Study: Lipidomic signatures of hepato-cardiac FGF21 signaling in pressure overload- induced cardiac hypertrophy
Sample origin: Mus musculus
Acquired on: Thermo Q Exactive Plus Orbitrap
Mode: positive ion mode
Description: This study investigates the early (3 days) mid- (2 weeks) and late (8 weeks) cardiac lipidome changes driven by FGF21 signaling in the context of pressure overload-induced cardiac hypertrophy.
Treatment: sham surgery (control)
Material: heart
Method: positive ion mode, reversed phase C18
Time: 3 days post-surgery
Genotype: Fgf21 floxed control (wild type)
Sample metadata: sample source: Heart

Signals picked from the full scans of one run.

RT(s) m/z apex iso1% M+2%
465 172.152 7.6e4 - -
465 770.508 1.7e6 42 -
465 836.633 1.4e6 30 -
465 751.519 1.1e6 16 -
465 419.315 1.9e5 - -
465 802.574 1.8e5 - -
465 508.273 1.4e5 - -
465 524.503 1.3e5 - -
465 769.618 1.1e5 - -
465 185.983 1.0e5 - -
465 192.521 9.2e4 - -
465 355.283 8.4e4 - -
467 918.605 1.9e5 87 -
467 830.548 1.4e5 - -
467 606.510 1.3e5 - -
467 302.305 1.2e5 - -
467 330.336 9.9e4 - -
467 267.159 7.8e4 - -
468 171.149 6.7e5 - -
468 627.535 4.9e5 - -
468 843.584 4.3e5 57 -
468 826.556 2.9e5 - -
468 438.297 1.1e5 - -
468 229.227 9.7e4 - -
468 170.096 8.6e4 - -
468 334.185 8.5e4 - -
468 860.615 1.3e6 61 16
468 814.572 2.6e5 64 -
468 362.368 1.7e5 - -
468 910.631 1.6e5 70 -
468 179.106 9.2e4 - -
470 1490.055 5.9e5 86 42
470 164.143 4.4e5 - -
470 168.102 1.2e5 - -
470 156.138 1.0e5 - -
470 779.068 9.5e4 - -
470 270.315 9.2e4 - -
470 556.529 7.6e4 - -
471 800.519 2.9e5 67 -
471 628.538 2.3e5 - -
